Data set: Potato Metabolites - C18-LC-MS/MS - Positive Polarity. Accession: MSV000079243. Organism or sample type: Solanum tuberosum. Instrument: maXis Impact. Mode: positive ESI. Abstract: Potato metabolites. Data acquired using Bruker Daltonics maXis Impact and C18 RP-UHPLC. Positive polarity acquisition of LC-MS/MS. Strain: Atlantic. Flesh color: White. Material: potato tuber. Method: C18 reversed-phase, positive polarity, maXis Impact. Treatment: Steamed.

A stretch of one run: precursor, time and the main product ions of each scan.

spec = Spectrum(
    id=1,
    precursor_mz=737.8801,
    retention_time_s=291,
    MZ=[120.080, 129.101, 133.060, 186.127, 213.088, 217.133, 230.113, 231.115, 245.126, 737.878],
    I=[10, 9, 7, 7, 15, 8, 100, 14, 11, 26]
)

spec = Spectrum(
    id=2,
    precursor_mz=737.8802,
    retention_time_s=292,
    MZ=[120.080, 129.100, 171.111, 199.108, 213.085, 217.133, 230.113, 231.114, 245.128, 737.876],
    I=[18, 13, 10, 10, 11, 9, 100, 13, 16, 45]
)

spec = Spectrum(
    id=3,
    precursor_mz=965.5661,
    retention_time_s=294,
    MZ=[197.127, 226.153, 317.070, 328.220, 413.207, 553.368, 554.372, 947.555, 948.553, 965.567],
    I=[14, 52, 10, 22, 12, 38, 15, 13, 10, 100]
)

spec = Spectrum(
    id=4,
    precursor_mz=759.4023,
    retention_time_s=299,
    MZ=[84.082, 129.101, 147.075, 211.143, 227.102, 326.174, 340.191, 556.318, 702.335, 759.400],
    I=[22, 58, 39, 25, 51, 38, 25, 25, 19, 100]
)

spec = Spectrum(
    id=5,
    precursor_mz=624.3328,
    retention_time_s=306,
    MZ=[136.074, 393.967, 413.970, 455.982, 475.988, 477.983, 539.997, 540.998, 558.009, 622.021],
    I=[10, 4, 3, 3, 3, 6, 13, 3, 6, 100]
)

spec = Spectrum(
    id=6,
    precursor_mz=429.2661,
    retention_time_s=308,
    MZ=[115.037, 120.078, 123.115, 129.102, 136.075, 159.064, 173.127, 201.120, 216.120, 217.123],
    I=[7, 6, 7, 8, 10, 28, 15, 6, 100, 15]
)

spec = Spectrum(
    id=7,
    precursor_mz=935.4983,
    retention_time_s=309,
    MZ=[197.090, 244.132, 286.139, 293.116, 317.063, 327.164, 357.178, 440.214, 458.222, 935.498],
    I=[23, 28, 62, 25, 83, 25, 48, 51, 28, 100]
)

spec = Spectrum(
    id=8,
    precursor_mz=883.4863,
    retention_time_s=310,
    MZ=[147.077, 187.071, 260.196, 316.184, 487.328, 511.218, 512.211, 624.295, 625.289, 883.485],
    I=[9, 11, 10, 8, 8, 19, 11, 15, 9, 100]
)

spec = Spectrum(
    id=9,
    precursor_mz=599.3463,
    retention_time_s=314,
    MZ=[120.080, 129.102, 173.128, 174.131, 187.108, 188.111, 201.123, 287.098, 412.288, 585.302],
    I=[6, 22, 81, 10, 100, 7, 12, 14, 8, 7]
)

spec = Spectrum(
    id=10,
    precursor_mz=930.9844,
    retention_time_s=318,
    MZ=[212.101, 217.132, 219.133, 245.127, 299.133, 616.328, 617.329, 822.422, 929.476, 930.982],
    I=[18, 15, 19, 17, 24, 41, 14, 14, 14, 100]
)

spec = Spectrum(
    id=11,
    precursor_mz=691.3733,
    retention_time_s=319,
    MZ=[129.102, 136.074, 173.128, 201.122, 233.094, 261.088, 360.154, 425.182, 443.194, 691.381],
    I=[60, 47, 60, 87, 66, 100, 51, 48, 75, 48]
)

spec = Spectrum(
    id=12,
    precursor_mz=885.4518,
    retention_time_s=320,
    MZ=[129.100, 186.120, 300.113, 371.152, 425.234, 454.187, 472.196, 567.269, 585.276, 885.451],
    I=[16, 13, 17, 14, 17, 13, 14, 11, 15, 100]
)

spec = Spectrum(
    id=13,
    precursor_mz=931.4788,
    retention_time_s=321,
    MZ=[129.099, 217.130, 245.126, 299.131, 398.203, 616.320, 617.315, 821.918, 822.427, 931.478],
    I=[14, 20, 25, 14, 12, 36, 14, 20, 17, 100]
)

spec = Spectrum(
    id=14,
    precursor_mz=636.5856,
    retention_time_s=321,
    MZ=[129.100, 169.130, 197.124, 300.113, 387.711, 396.224, 396.724, 397.225, 425.230, 454.187],
    I=[28, 17, 14, 21, 15, 100, 47, 20, 13, 13]
)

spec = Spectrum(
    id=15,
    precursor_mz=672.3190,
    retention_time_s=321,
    MZ=[136.072, 173.122, 185.160, 213.156, 226.115, 227.098, 263.136, 300.189, 326.163, 604.250],
    I=[64, 44, 90, 97, 58, 100, 29, 73, 44, 31]
)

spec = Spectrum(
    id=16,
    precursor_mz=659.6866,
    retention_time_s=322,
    MZ=[129.100, 141.099, 169.092, 169.131, 183.147, 185.159, 211.140, 262.112, 430.199, 529.268],
    I=[79, 38, 50, 85, 53, 31, 100, 40, 43, 34]
)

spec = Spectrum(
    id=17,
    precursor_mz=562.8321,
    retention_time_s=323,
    MZ=[129.101, 185.162, 187.106, 209.090, 213.157, 226.116, 231.166, 243.142, 326.168, 357.184],
    I=[23, 100, 41, 24, 30, 30, 22, 52, 43, 26]
)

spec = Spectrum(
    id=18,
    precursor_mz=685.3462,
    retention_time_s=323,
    MZ=[136.074, 199.177, 233.089, 250.114, 261.085, 278.110, 279.114, 346.172, 391.192, 392.194],
    I=[24, 12, 15, 16, 11, 100, 11, 11, 35, 7]
)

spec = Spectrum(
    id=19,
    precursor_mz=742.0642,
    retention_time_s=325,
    MZ=[169.133, 197.126, 300.116, 371.153, 425.235, 454.189, 472.285, 473.287, 704.369, 742.063],
    I=[9, 11, 12, 8, 9, 8, 100, 26, 8, 12]
)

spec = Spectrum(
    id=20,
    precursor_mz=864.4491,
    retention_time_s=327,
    MZ=[185.163, 199.107, 213.158, 227.102, 326.168, 701.833, 702.328, 702.829, 758.374, 864.453],
    I=[76, 25, 100, 52, 36, 79, 47, 25, 37, 30]
)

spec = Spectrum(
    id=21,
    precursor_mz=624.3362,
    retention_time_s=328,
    MZ=[120.080, 129.100, 166.085, 185.164, 253.117, 326.169, 477.985, 540.002, 558.015, 622.025],
    I=[8, 6, 12, 5, 9, 6, 5, 13, 5, 100]
)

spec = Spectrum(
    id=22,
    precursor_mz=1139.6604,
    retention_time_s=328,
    MZ=[138.056, 204.083, 230.111, 556.331, 584.329, 796.405, 909.495, 1008.564, 1009.560, 1139.661],
    I=[12, 11, 15, 12, 12, 9, 11, 12, 9, 100]
)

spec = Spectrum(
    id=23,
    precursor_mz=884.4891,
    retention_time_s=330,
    MZ=[147.064, 253.194, 380.328, 398.338, 416.346, 453.167, 724.448, 870.510, 882.474, 884.486],
    I=[3, 4, 3, 5, 5, 2, 5, 15, 100, 63]
)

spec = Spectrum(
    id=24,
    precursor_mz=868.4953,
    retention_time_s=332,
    MZ=[866.479, 868.494],
    I=[100, 72]
)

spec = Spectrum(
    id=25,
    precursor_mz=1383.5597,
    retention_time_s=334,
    MZ=[95.050, 159.088, 249.097, 250.109, 320.134, 435.161, 436.165, 533.213, 617.300, 1383.565],
    I=[31, 22, 82, 24, 44, 100, 40, 24, 29, 96]
)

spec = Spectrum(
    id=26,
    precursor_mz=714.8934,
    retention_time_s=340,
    MZ=[86.098, 129.101, 169.133, 197.127, 300.119, 371.154, 454.191, 552.829, 553.330, 553.832],
    I=[11, 20, 14, 18, 16, 10, 10, 100, 51, 22]
)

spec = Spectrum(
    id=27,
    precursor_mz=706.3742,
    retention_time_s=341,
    MZ=[120.080, 129.101, 136.075, 185.164, 213.158, 227.104, 692.849, 693.351, 693.853, 706.372],
    I=[49, 71, 58, 48, 66, 60, 97, 100, 44, 41]
)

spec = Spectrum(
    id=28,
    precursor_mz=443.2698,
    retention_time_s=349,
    MZ=[85.028, 129.054, 398.342, 399.345, 400.347],
    I=[3, 3, 100, 28, 5]
)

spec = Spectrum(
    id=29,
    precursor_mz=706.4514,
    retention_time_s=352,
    MZ=[86.098, 199.103, 704.434, 706.452],
    I=[1, 1, 2, 100]
)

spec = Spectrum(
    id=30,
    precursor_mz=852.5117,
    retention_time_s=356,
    MZ=[852.511],
    I=[100]
)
